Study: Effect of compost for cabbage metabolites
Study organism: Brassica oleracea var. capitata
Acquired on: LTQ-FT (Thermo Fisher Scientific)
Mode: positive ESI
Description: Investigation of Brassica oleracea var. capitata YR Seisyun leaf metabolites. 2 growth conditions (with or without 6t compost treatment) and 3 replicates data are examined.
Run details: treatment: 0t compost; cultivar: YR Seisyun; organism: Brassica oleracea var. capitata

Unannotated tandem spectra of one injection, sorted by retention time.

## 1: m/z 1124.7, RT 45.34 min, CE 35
863.5:2  864.6:2  881.5:1  898.6:2  899.5:2  949.6:1
994.6:7  995.7:7  1037.7:3  1038.8:3  1061.8:1  1062.8:2
1065.6:78  1066.6:100  1067.6:2  1095.7:3  1096.6:4  1105.7:18
1106.6:27

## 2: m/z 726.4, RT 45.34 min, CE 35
289.3:12  315.2:13  354.0:13  358.4:19  371.2:21  415.5:16
442.3:18  515.7:11  517.4:11  599.4:9  608.5:45  613.5:98
614.6:41  627.4:100  628.6:32  635.6:23  636.5:11  682.2:14
689.3:11  690.2:12  707.4:34  708.3:16

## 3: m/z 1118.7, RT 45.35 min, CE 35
497.4:17  644.3:15  654.7:100  659.7:25  736.5:52  779.3:26
782.3:18  783.8:19  864.4:16  877.8:22  946.7:41  956.1:28
960.6:31  1008.7:26  1050.9:29  1074.6:9  1075.6:29  1089.6:69
1090.8:21  1091.8:91

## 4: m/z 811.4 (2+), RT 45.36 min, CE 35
308.2:3  666.2:13  667.0:3  680.3:56  722.7:10  728.3:4
736.6:100  737.5:20  787.8:6  788.6:17  793.2:6  794.0:5
801.9:4  994.4:3  995.4:3  1065.4:7  1066.6:5  1164.5:13
1165.5:16  1166.5:4  1221.6:5  1222.6:5

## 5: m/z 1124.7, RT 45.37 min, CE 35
863.4:3  864.5:1  881.6:1  898.7:2  899.6:1  994.6:7
995.6:6  1037.6:4  1038.7:4  1061.7:1  1062.8:2  1065.7:100
1066.7:95  1095.7:4  1096.6:3  1105.7:24  1106.6:22

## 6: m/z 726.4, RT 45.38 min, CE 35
332.0:10  400.6:8  500.4:11  541.1:14  584.1:14  585.5:16
587.6:8  597.4:9  599.1:8  608.3:18  609.5:19  613.5:100
614.5:14  627.4:59  628.5:30  636.2:16  643.2:10  687.1:9
693.0:10  707.6:91  708.5:28  709.2:17

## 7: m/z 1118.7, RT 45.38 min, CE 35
666.4:13  722.6:27  738.5:17  741.6:55  748.7:30  795.7:10
863.3:17  895.8:37  930.6:12  948.5:81  955.4:12  962.4:25
975.9:16  980.7:6  1008.5:100  1028.3:16  1036.3:24  1060.5:15
1075.7:9  1086.5:21  1091.9:54  1099.5:28

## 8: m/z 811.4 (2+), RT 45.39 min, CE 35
665.8:6  666.6:14  679.8:37  680.5:44  722.7:19  727.7:7
728.5:4  736.4:74  737.0:100  788.1:28  789.0:7  793.2:14
794.2:5  801.8:8  994.4:5  1065.5:11  1066.6:7  1164.6:25
1165.6:19  1166.6:5  1221.7:8  1222.7:7

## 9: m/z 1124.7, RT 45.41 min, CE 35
863.6:1  864.5:1  898.7:1  899.7:2  994.6:5  995.6:6
1037.6:2  1038.8:4  1061.7:1  1062.7:1  1065.6:57  1066.6:100
1067.6:1  1095.6:2  1096.6:4  1105.8:16  1106.7:21

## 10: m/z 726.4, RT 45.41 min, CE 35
299.1:12  315.4:13  354.2:9  544.8:14  559.7:20  573.5:8
585.1:25  595.4:14  609.1:42  613.3:100  614.4:22  627.3:77
627.9:9  628.5:35  631.4:10  641.3:28  645.8:10  647.4:15
655.5:8  703.6:9  707.6:37  708.7:21

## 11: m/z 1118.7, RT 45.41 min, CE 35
362.2:30  591.3:5  642.7:18  664.5:5  666.8:14  782.6:21
783.9:6  799.5:7  827.4:14  910.6:35  915.7:10  962.8:7
1007.8:11  1009.0:5  1020.5:17  1031.3:28  1060.2:5  1075.8:37
1089.8:16  1091.9:100  1101.5:6  1102.8:11

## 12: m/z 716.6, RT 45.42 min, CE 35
221.1:6  308.7:5  342.7:6  415.3:8  451.7:7  459.1:6
503.2:6  510.6:7  524.7:9  536.9:23  554.3:100  575.5:5
600.4:6  604.6:14  611.5:7  618.7:33  646.5:4  670.5:8
672.4:5  674.2:11  698.6:13  701.5:11

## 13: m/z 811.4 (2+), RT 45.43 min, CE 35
666.1:13  680.1:52  681.0:9  722.4:6  723.1:9  727.6:4
736.6:100  737.5:18  787.8:8  788.4:11  793.2:6  794.1:6
801.8:5  994.4:5  995.4:3  1065.5:7  1066.6:5  1164.6:17
1165.6:12  1166.5:4  1221.6:5  1222.6:4

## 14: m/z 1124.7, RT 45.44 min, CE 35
863.5:2  864.5:2  898.5:1  899.6:2  948.6:1  949.6:1
994.6:5  995.6:7  1037.7:3  1038.7:3  1061.6:1  1062.8:1
1065.7:71  1066.7:100  1067.6:1  1095.6:3  1096.8:3  1105.7:17
1106.7:24

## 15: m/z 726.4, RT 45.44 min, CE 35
273.4:4  286.3:4  300.0:4  313.4:5  349.5:8  352.7:4
448.6:5  465.2:5  487.5:9  517.4:7  547.6:5  584.0:4
597.4:8  611.8:4  613.5:100  614.4:21  627.4:41  628.5:5
640.9:6  695.0:5  707.2:6  708.5:5

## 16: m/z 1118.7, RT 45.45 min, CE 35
409.2:36  453.4:37  489.5:30  588.6:23  633.2:66  659.4:22
714.7:24  799.6:20  866.9:19  877.0:43  896.2:26  909.3:36
944.8:67  957.6:33  975.0:25  998.8:33  1000.3:93  1008.8:23
1074.8:97  1075.8:100  1089.3:91  1091.8:21

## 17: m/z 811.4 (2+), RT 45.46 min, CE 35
665.8:5  666.5:8  679.8:22  680.4:36  722.4:5  723.1:9
727.6:3  736.6:100  737.4:25  788.2:16  788.9:4  793.2:6
794.1:5  801.7:4  994.4:3  1065.5:8  1066.6:6  1164.5:13
1165.6:10  1166.6:4  1221.6:7  1222.6:6

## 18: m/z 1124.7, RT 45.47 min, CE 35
863.5:3  864.7:2  898.6:2  899.6:2  949.7:1  994.6:8
995.6:7  1037.6:3  1038.6:4  1061.9:3  1062.9:1  1065.7:100
1066.7:97  1067.7:2  1095.6:4  1096.6:3  1105.7:22  1106.7:27

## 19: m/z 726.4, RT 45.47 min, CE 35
427.2:7  446.1:3  447.2:6  501.6:4  528.5:3  546.3:5
555.1:5  592.5:7  595.3:6  608.3:24  609.5:20  612.7:15
613.5:100  614.5:12  627.4:51  628.6:12  639.3:4  641.4:11
652.5:6  685.8:6  707.2:20  708.3:9

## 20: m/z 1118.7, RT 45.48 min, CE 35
380.2:14  588.5:7  610.3:8  654.2:16  694.3:20  722.4:3
765.6:16  798.5:7  822.8:27  877.7:22  895.4:10  910.7:12
915.8:6  955.8:6  963.1:7  990.7:15  1006.9:40  1008.7:25
1082.6:5  1090.3:40  1091.8:100  1101.0:21

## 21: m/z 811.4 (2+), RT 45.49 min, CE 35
666.1:13  666.9:3  680.1:51  681.0:7  722.3:5  722.9:8
727.7:4  736.6:100  737.5:17  787.8:6  788.5:14  793.2:5
794.0:5  802.1:6  994.5:3  1065.5:7  1066.5:4  1164.6:15
1165.6:11  1166.6:3  1221.6:5  1222.6:6

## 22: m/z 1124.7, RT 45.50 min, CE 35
863.5:1  864.4:3  898.6:1  899.6:1  994.6:2  995.6:6
1038.6:3  1061.9:1  1062.8:1  1065.6:41  1066.7:100  1067.6:2
1095.7:2  1096.6:3  1105.8:11  1106.6:23

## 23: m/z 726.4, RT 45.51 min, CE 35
285.0:6  315.4:10  333.2:7  362.8:7  368.4:5  370.7:15
414.2:11  464.3:6  467.2:7  469.6:5  585.3:14  609.4:25
612.5:6  613.6:100  614.5:22  627.5:40  628.5:24  632.5:7
646.8:12  690.3:10  707.5:36  708.6:15

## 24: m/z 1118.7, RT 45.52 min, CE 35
475.8:55  487.2:60  556.2:8  632.2:100  750.5:16  768.3:24
791.6:10  863.6:17  890.7:8  894.9:12  899.6:23  928.3:14
989.5:14  1008.9:87  1021.6:45  1025.6:48  1044.7:24  1091.5:10

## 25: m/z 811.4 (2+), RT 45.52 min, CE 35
665.8:7  666.4:7  667.1:4  680.1:54  681.0:11  722.7:12
736.6:100  737.4:23  787.8:7  788.6:14  793.3:5  794.1:5
802.2:4  994.4:4  995.5:3  1065.4:8  1066.5:5  1164.6:14
1165.6:11  1166.6:4  1221.6:6  1222.6:6

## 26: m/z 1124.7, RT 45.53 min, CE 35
863.5:2  864.6:2  898.6:2  899.6:1  948.5:1  949.8:1
994.6:6  995.7:7  1037.7:4  1038.7:4  1062.6:2  1065.6:78
1066.6:100  1095.6:4  1096.7:3  1105.6:18  1106.7:25

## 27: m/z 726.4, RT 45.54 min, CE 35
327.3:4  333.1:5  371.4:3  399.8:4  465.2:3  513.5:4
552.4:5  563.5:7  586.3:4  593.6:3  608.4:29  609.3:20
613.4:100  614.4:8  627.4:17  628.9:6  639.3:5  640.3:22
690.5:8  693.9:4  707.3:10  708.3:7

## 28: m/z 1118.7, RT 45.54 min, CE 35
358.2:33  455.5:44  544.4:49  562.0:18  569.5:39  665.2:66
763.4:100  779.4:25  862.6:23  877.6:88  880.6:43  906.3:49
907.3:62  908.4:35  948.4:40  949.4:26  963.0:32  987.7:37
1008.7:84  1031.9:43  1063.6:34  1091.6:31

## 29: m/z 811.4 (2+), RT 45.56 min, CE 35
439.1:3  666.1:14  666.9:3  680.1:53  681.0:10  722.6:12
727.7:6  736.6:100  737.4:17  787.9:9  788.5:16  793.2:8
793.9:5  801.7:7  994.5:4  1065.5:6  1066.5:5  1164.6:16
1165.6:12  1166.5:5  1221.5:7  1222.6:5

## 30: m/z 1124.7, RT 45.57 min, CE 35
863.5:2  864.6:2  898.6:2  899.6:2  994.7:8  995.7:6
1037.6:3  1038.7:4  1061.8:1  1062.8:2  1065.6:80  1066.6:100
1067.7:1  1095.6:3  1096.6:4  1105.7:16  1106.6:27

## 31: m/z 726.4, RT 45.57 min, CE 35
275.2:10  281.4:6  315.6:7  505.8:7  544.5:6  597.3:9
608.4:10  609.4:8  613.4:100  614.4:41  624.6:14  627.5:73
628.4:16  632.1:8  639.5:19  640.3:35  641.4:8  652.4:8
660.4:10  689.1:10  707.3:23  708.3:11

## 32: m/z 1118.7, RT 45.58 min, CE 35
367.2:16  500.0:31  547.2:54  556.8:39  630.4:44  654.4:30
694.0:19  722.5:52  816.9:23  912.6:18  931.0:29  936.2:19
949.0:16  961.3:30  970.5:49  1005.9:33  1007.3:16  1008.6:66
1061.9:35  1091.6:100  1100.8:21  1101.6:40

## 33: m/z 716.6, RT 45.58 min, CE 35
277.3:10  325.0:18  341.1:7  351.3:10  404.1:6  407.4:10
429.2:25  460.4:9  497.3:9  503.2:29  519.1:6  554.3:100
575.2:7  603.2:9  604.5:47  618.5:37  622.7:9  670.4:10
681.4:10  684.6:7  698.0:36  699.1:15

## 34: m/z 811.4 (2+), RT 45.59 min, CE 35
666.2:12  666.9:3  680.1:54  681.0:10  722.7:12  723.7:3
727.7:5  736.7:100  737.5:22  787.8:7  788.6:16  793.6:9
801.8:4  994.5:4  1065.5:4  1066.4:6  1164.5:15  1165.6:13
1166.6:3  1221.6:6  1222.6:7  1223.6:3

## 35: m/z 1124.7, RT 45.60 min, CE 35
863.5:2  864.6:2  898.6:2  899.6:2  949.7:1  994.6:8
995.6:6  1037.7:3  1038.6:4  1061.8:2  1062.7:1  1065.6:88
1066.6:100  1067.6:2  1095.6:3  1096.7:4  1105.7:23  1106.6:24

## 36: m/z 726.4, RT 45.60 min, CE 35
333.1:6  355.7:5  487.1:8  493.8:5  527.6:8  546.6:6
557.6:8  578.0:10  596.7:6  608.4:10  609.4:25  613.3:100
614.4:14  627.4:56  628.6:8  639.3:8  640.5:19  641.2:6
645.8:5  667.6:16  707.4:21  708.4:9

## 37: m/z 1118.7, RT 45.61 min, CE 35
410.0:34  638.6:43  678.6:18  761.3:17  795.1:29  809.4:20
813.6:22  844.8:51  858.5:29  862.8:31  877.2:59  895.7:52
906.8:42  914.4:24  920.6:40  948.9:100  962.7:41  985.6:18
1057.2:20  1075.3:16  1091.7:66  1101.7:85

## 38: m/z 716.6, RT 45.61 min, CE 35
227.4:15  251.0:10  275.3:5  288.0:12  291.3:6  317.5:10
355.4:7  404.5:8  429.1:26  439.0:16  445.0:20  459.3:6
464.5:9  488.9:11  505.5:19  519.3:69  553.4:5  554.4:100
573.6:8  604.5:10  618.5:34  698.2:9

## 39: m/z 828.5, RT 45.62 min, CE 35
303.5:16  389.4:17  425.5:20  441.4:16  473.4:23  481.5:24
499.3:100  515.5:19  527.3:25  559.9:21  579.3:42  597.4:26
648.3:16  665.1:42  666.4:40  696.9:19  730.5:32  753.8:19
792.9:16  794.4:17  809.5:45  810.5:37

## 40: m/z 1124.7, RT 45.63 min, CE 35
863.4:3  864.6:2  898.6:1  899.7:1  948.5:1  949.7:2
994.6:7  995.6:7  1037.6:4  1038.7:3  1061.7:1  1062.7:2
1065.6:90  1066.6:100  1095.7:4  1096.6:3  1105.6:20  1106.6:26

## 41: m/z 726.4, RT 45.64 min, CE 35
327.4:12  406.2:23  423.6:11  471.3:10  473.3:25  481.3:11
542.2:10  559.5:11  583.8:22  585.4:10  609.6:20  613.3:100
614.4:27  627.4:89  628.5:42  636.5:18  639.4:16  643.2:9
690.9:11  707.2:35  708.3:31  726.2:12

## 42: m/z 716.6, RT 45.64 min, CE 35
296.9:8  342.1:11  355.3:8  368.3:9  403.1:14  404.1:11
439.3:74  445.1:10  455.4:8  493.7:8  519.2:31  533.5:9
537.0:10  545.3:7  554.4:100  596.7:10  604.4:18  618.3:39
642.5:9  660.5:18  698.6:14  699.3:27

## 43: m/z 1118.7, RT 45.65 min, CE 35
532.3:23  630.5:100  638.1:8  734.3:28  833.8:46  852.5:25
876.6:23  890.5:25  892.3:13  910.2:74  912.6:12  916.2:13
1006.7:24  1007.6:56  1008.6:65  1031.8:59  1075.4:41  1090.7:51
1091.9:87  1101.7:49

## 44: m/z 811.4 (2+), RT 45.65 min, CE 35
666.1:11  666.9:4  679.9:22  680.5:35  722.3:4  723.1:9
727.7:5  728.5:4  736.7:100  737.5:16  788.2:17  789.0:4
793.1:6  794.0:6  801.6:5  994.4:4  1065.5:6  1066.5:5
1164.6:13  1165.6:12  1221.6:5  1222.6:5

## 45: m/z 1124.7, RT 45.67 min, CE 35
863.6:3  864.6:2  881.4:1  882.5:1  898.6:2  899.6:2
948.8:1  949.6:1  994.5:8  995.5:7  1037.7:4  1038.8:4
1065.6:100  1066.7:96  1067.5:1  1095.7:4  1096.8:3  1105.7:24
1106.7:26

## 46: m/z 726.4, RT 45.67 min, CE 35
259.4:7  261.4:7  366.6:9  419.4:18  501.6:7  563.5:10
597.5:15  607.6:11  609.3:55  612.8:14  613.4:100  614.4:26
627.4:34  637.9:9  639.2:10  640.2:18  641.3:18  651.5:21
693.3:11  694.5:16  707.4:31  708.5:22

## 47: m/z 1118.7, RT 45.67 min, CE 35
584.6:8  588.4:14  650.6:15  654.7:22  655.6:37  666.9:45
694.8:18  721.4:26  722.4:29  779.2:16  783.8:31  837.3:27
877.9:36  881.1:34  890.5:19  916.8:7  948.7:89  962.6:100
990.7:99  1008.7:63  1059.0:23  1091.7:42

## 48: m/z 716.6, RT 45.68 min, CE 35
269.2:9  297.2:25  303.1:8  308.0:10  348.0:10  351.6:14
402.1:8  429.0:12  435.4:7  439.2:78  458.3:11  459.2:21
519.3:100  536.7:10  553.3:9  554.4:49  604.7:15  618.7:39
680.4:28  698.5:56  699.5:22  701.8:20

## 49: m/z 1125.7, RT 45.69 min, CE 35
864.4:2  865.6:2  899.5:2  900.6:1  950.7:1  994.9:1
995.6:5  996.6:7  1038.7:3  1039.7:4  1062.8:1  1063.7:1
1066.6:72  1067.6:100  1068.6:1  1096.7:3  1097.6:4  1106.6:16
1107.7:26

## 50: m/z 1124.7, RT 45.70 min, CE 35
863.5:1  864.6:2  881.6:1  898.6:2  899.5:1  949.7:1
994.6:7  995.7:7  1037.7:3  1038.7:4  1061.8:1  1062.8:2
1065.7:76  1066.7:100  1067.7:2  1095.6:4  1096.7:3  1105.7:19
1106.7:26

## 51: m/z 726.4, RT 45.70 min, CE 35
259.2:10  333.2:9  423.1:12  433.0:8  441.1:10  445.5:8
496.1:8  591.5:23  609.2:16  613.5:100  614.6:15  621.4:8
624.3:19  627.4:78  645.7:9  652.1:7  655.7:9  674.9:6
682.8:8  694.6:16  707.6:46  708.6:23

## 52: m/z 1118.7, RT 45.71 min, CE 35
360.1:33  403.4:82  654.3:53  665.4:18  689.6:39  769.8:46
804.6:42  809.9:42  877.6:87  948.9:37  961.6:31  962.5:24
979.7:31  985.8:100  1003.8:26  1007.9:40  1019.7:37  1075.8:78
1090.6:43  1091.9:65  1099.8:34  1101.3:25

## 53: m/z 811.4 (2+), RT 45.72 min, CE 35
456.2:2  666.1:13  679.9:25  680.5:32  722.4:6  723.1:10
727.8:4  736.6:100  737.5:21  787.8:10  788.6:16  793.2:7
794.1:6  801.8:6  994.4:3  1065.5:7  1066.5:4  1164.6:14
1165.6:11  1166.6:4  1221.5:5  1222.5:6

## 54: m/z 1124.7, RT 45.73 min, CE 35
863.5:3  864.6:1  898.7:2  899.6:2  949.6:1  994.6:8
995.7:7  1037.6:3  1038.7:4  1061.8:2  1062.8:1  1065.6:100
1066.7:97  1067.6:1  1095.6:4  1096.7:4  1105.7:22  1106.7:24

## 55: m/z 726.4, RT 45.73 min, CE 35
301.1:14  487.2:16  514.4:16  555.4:12  557.6:12  585.5:24
591.4:22  596.9:24  609.4:40  613.7:100  614.6:28  627.5:60
628.5:12  631.7:12  640.2:75  641.1:12  655.4:13  658.5:14
666.3:18  680.1:18  693.7:11  707.4:33

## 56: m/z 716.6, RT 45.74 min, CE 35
267.2:5  281.2:14  297.2:4  340.9:17  371.0:11  420.5:8
429.5:5  439.2:18  444.9:5  456.6:4  487.2:4  519.3:28
536.2:6  554.3:100  555.2:6  573.7:10  575.5:9  604.5:19
607.2:4  618.6:4  659.6:4  698.7:10

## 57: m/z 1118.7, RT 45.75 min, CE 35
422.0:25  445.2:8  524.7:16  565.3:44  600.3:15  602.4:7
652.5:7  654.3:17  733.6:15  763.5:11  779.1:48  783.2:18
816.8:12  875.7:7  877.6:54  916.9:16  918.5:18  962.5:30
991.6:18  1008.4:10  1090.2:13  1091.8:100

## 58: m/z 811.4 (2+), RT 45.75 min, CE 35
665.8:7  666.5:11  680.1:50  680.9:10  681.5:3  722.8:15
727.6:3  728.3:3  736.6:100  737.5:24  788.1:17  788.9:6
793.3:8  794.0:6  801.9:7  1065.5:8  1066.4:5  1164.5:16
1165.5:16  1166.5:3  1221.6:9  1222.5:5

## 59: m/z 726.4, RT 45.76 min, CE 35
243.2:7  306.5:9  315.4:7  316.9:10  442.2:6  463.2:10
527.4:7  585.3:10  608.4:73  609.3:51  612.9:21  613.5:100
614.5:7  623.9:11  627.4:64  628.6:21  639.5:44  640.4:37
641.3:15  688.9:8  707.5:50  708.5:28

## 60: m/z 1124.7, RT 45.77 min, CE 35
863.6:3  864.6:2  898.6:2  899.6:2  948.6:1  949.6:1
994.6:9  995.7:9  1021.6:1  1037.7:3  1038.6:4  1061.6:1
1062.9:2  1065.7:100  1066.7:97  1067.6:2  1095.6:4  1096.7:4
1105.7:24  1106.7:25

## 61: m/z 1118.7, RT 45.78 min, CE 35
411.9:19  672.2:17  739.5:10  745.7:11  764.7:17  833.3:6
849.8:7  890.3:7  908.5:11  923.6:19  930.7:34  962.8:39
988.5:10  990.6:13  1006.0:14  1008.7:47  1016.9:14  1074.7:24
1076.0:12  1089.7:10  1090.5:7  1091.6:100

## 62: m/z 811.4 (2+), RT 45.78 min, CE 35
308.3:3  666.0:8  666.6:7  680.2:47  681.1:10  722.4:5
723.1:8  727.8:3  736.7:100  737.5:22  788.2:15  789.0:4
793.3:5  794.1:5  994.3:3  1065.5:5  1066.5:6  1164.5:10
1165.5:17  1166.6:4  1221.6:4  1222.7:4

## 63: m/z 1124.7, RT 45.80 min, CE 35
863.5:2  864.5:2  898.4:1  899.7:1  948.7:1  949.7:1
994.6:5  995.7:6  1037.9:2  1038.7:4  1062.8:1  1065.7:62
1066.7:100  1095.6:2  1096.7:4  1105.7:15  1106.7:25
